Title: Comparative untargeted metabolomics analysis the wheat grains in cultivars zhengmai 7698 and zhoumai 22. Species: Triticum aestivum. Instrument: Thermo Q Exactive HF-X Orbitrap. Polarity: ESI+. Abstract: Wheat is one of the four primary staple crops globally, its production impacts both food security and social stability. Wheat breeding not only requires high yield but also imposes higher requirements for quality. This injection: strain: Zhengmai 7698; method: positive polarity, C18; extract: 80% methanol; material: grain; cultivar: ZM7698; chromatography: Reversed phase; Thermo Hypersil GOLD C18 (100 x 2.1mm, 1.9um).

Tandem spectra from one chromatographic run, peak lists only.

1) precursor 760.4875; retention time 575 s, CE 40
86.0970 : 21, 125.0000 : 17, 184.0733 : 100

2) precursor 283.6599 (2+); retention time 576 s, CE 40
56.9656 : 8, 57.0707 : 7, 86.0970 : 9, 104.1074 : 21, 112.9913 : 15, 120.5193 : 8, 129.5244 : 36, 131.0017 : 8, 138.5296 : 15, 148.5321 : 34, 157.5375 : 44, 164.5454 : 7, 184.0735 : 26, 258.6422 : 9, 267.6469 : 100, 268.1487 : 23, 276.6524 : 23, 283.6602 : 7

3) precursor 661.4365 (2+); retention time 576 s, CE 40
104.1073 : 100, 146.9818 : 57, 184.0732 : 11, 203.0076 : 20, 220.5354 : 9, 221.6532 : 14, 221.6743 : 20, 262.0809 : 19, 300.9706 : 28, 337.2733 : 10, 459.2476 : 30, 502.3266 : 19, 518.3203 : 64, 519.3221 : 15, 745.4738 : 19, 804.5505 : 38, 805.5501 : 25, 806.5593 : 27

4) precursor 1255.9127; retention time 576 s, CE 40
98.9844 : 5, 104.1073 : 28, 124.9999 : 18, 184.0734 : 100, 459.2484 : 5, 496.3399 : 17, 518.3221 : 11, 760.5868 : 22, 1255.9053 : 12

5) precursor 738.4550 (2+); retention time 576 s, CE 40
104.1073 : 25, 109.1013 : 8, 120.9663 : 86, 124.9998 : 4, 145.9976 : 4, 164.0083 : 100, 184.0736 : 24, 319.1946 : 12, 337.2043 : 7, 437.2025 : 6, 496.3407 : 10, 575.5046 : 15, 597.4858 : 43, 695.4617 : 64, 717.3412 : 4, 814.5253 : 5

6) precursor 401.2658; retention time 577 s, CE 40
300.9666 : 3, 401.2655 : 100

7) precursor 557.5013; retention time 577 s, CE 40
104.1069 : 5, 278.2446 : 12, 300.9515 : 23, 300.9942 : 4, 302.2455 : 100, 303.2485 : 4

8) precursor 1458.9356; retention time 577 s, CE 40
104.1074 : 51, 146.9818 : 12, 313.2736 : 8, 459.2478 : 38, 518.3217 : 100, 519.3245 : 5

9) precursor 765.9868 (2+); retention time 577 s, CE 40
107.0856 : 4, 109.1012 : 6, 146.9816 : 89, 153.2648 : 4, 155.6436 : 4, 184.0735 : 25, 300.9609 : 27, 313.2722 : 5, 401.3576 : 4, 459.2440 : 19, 518.3211 : 31, 519.3240 : 6, 561.4869 : 7, 583.4694 : 36, 613.0651 : 5, 707.4620 : 100, 709.6932 : 7, 1013.6644 : 6

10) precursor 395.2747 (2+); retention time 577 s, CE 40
56.9655 : 7, 86.0969 : 12, 104.1072 : 21, 112.9911 : 16, 129.5243 : 35, 131.0015 : 7, 138.5296 : 16, 148.5320 : 37, 157.5373 : 56, 184.0732 : 29, 267.6466 : 100, 268.1483 : 22, 276.6520 : 31, 283.6600 : 7, 312.2209 : 10, 313.2029 : 8, 395.2741 : 28, 478.3283 : 7

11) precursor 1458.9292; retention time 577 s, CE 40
104.1074 : 44, 146.9817 : 12, 300.9617 : 4, 313.2728 : 9, 459.2480 : 34, 518.3217 : 100

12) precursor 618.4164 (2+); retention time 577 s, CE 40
91.0546 : 22, 93.0704 : 59, 95.0860 : 100, 96.0893 : 24, 97.1015 : 24, 105.0702 : 30, 107.0859 : 43, 109.1015 : 51, 119.0858 : 34, 121.1013 : 44, 123.1169 : 23, 131.0856 : 20, 133.1012 : 27, 135.1169 : 31, 490.2856 : 30, 526.4704 : 28, 544.4808 : 19, 600.5068 : 77

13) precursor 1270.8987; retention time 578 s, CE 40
104.1075 : 15, 124.9998 : 21, 184.0735 : 100, 185.0770 : 9, 213.7552 : 13, 213.7756 : 9, 213.8020 : 4, 300.9359 : 7, 300.9868 : 10, 496.3401 : 11, 497.3416 : 6, 774.5618 : 12, 775.5660 : 20, 1270.9022 : 13

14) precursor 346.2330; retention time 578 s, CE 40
90.9770 : 100, 278.2452 : 8

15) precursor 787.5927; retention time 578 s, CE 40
60.0814 : 5, 86.0969 : 26, 87.1002 : 6, 124.9999 : 21, 184.0734 : 100, 185.0769 : 30, 186.0779 : 19, 787.5986 : 5

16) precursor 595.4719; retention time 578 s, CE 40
84.9601 : 40, 294.2099 : 11, 310.2047 : 5, 312.2204 : 71, 330.2310 : 12, 340.2152 : 100, 358.2258 : 14

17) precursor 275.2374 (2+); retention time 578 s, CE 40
56.9655 : 8, 147.6091 : 9, 156.6142 : 29, 163.6219 : 4, 165.6195 : 55, 166.1211 : 6, 172.6272 : 7, 174.6248 : 30, 175.1267 : 3, 183.6305 : 3, 258.6417 : 3, 275.2369 : 100, 284.2422 : 20, 284.7432 : 4, 291.2500 : 12, 291.7504 : 4, 295.7507 : 6, 312.2207 : 6

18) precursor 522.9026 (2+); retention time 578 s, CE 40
86.0969 : 15, 104.1074 : 5, 125.0000 : 12, 148.5322 : 5, 157.5375 : 6, 184.0733 : 100, 185.0768 : 5, 267.6472 : 7, 395.2750 : 13, 395.7760 : 4, 403.8815 : 4

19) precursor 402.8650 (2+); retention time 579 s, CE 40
147.6089 : 7, 149.5487 : 5, 156.6142 : 34, 157.1159 : 5, 165.6194 : 48, 166.1211 : 8, 174.6248 : 19, 213.6381 : 5, 256.2631 : 4, 275.2368 : 100, 275.7384 : 32, 284.2422 : 17, 284.7440 : 6, 291.2501 : 8, 312.2207 : 6, 371.2549 : 5, 387.2860 : 10, 402.8648 : 56

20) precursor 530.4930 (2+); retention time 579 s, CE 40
147.6089 : 8, 156.6142 : 33, 157.1160 : 4, 165.6194 : 41, 166.1209 : 4, 174.6247 : 13, 275.2368 : 93, 275.7384 : 24, 284.2422 : 18, 284.7433 : 4, 291.2501 : 8, 312.2211 : 6, 402.8647 : 100, 403.3664 : 36, 423.3785 : 5

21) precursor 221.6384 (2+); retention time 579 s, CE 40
58.0659 : 90, 67.0548 : 6, 81.0705 : 8, 90.9771 : 100, 95.0860 : 11, 96.0814 : 8, 109.1012 : 7, 138.0915 : 10, 148.0755 : 8, 160.0755 : 5, 162.1277 : 5, 218.0949 : 5

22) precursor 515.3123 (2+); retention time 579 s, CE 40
86.0969 : 19, 104.1072 : 100, 105.1106 : 4, 149.5486 : 4, 162.9470 : 5, 180.9574 : 8, 184.0734 : 7, 198.9684 : 6, 215.2064 : 6, 257.2666 : 7, 258.2700 : 8, 387.2859 : 8, 387.7869 : 6, 478.3281 : 8, 485.7764 : 8, 515.3131 : 60, 926.5220 : 5

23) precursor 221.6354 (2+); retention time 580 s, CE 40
58.0658 : 77, 67.0549 : 6, 81.0703 : 8, 90.9770 : 100, 95.0859 : 11, 96.0814 : 6, 109.1009 : 5, 138.0910 : 7, 148.0755 : 4, 160.0757 : 4, 162.1276 : 6, 300.9461 : 8, 300.9907 : 5

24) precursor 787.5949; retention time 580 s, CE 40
60.0815 : 5, 86.0969 : 24, 87.1001 : 5, 124.9999 : 20, 184.0733 : 100, 185.0769 : 27, 186.0779 : 19, 787.6000 : 4

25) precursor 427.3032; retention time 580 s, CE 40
69.0704 : 1, 81.0705 : 1, 97.0654 : 1, 109.0647 : 1, 427.3029 : 100

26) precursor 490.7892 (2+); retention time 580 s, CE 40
73.0289 : 8, 81.0704 : 14, 85.0288 : 12, 91.0393 : 10, 95.0859 : 11, 97.0287 : 10, 98.9756 : 17, 110.9755 : 12, 158.9964 : 11, 170.9964 : 14, 319.1940 : 75, 320.1973 : 14, 337.2046 : 46, 338.2079 : 9, 350.1664 : 100, 350.6679 : 38, 351.1694 : 8, 490.7879 : 93

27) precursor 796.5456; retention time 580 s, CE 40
67.0549 : 21, 69.0706 : 13, 71.0735 : 14, 79.0546 : 6, 81.0704 : 19, 86.0970 : 100, 93.0701 : 9, 95.0863 : 13, 109.1012 : 6, 124.9999 : 15, 146.9818 : 80, 184.0736 : 76, 300.9604 : 9, 613.4805 : 99, 614.4847 : 10, 737.4718 : 74, 738.4767 : 9, 796.5380 : 67

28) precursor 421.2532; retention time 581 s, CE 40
80.9482 : 7, 90.9771 : 100, 216.9233 : 6, 217.0756 : 4, 217.0968 : 5, 226.9512 : 7, 353.2661 : 61, 354.2684 : 5, 403.3192 : 6

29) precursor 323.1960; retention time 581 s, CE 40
275.2389 : 1, 300.9600 : 3, 323.1955 : 100

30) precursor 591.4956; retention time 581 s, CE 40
65.7190 : 3, 65.7234 : 2, 300.9615 : 3, 591.4967 : 100
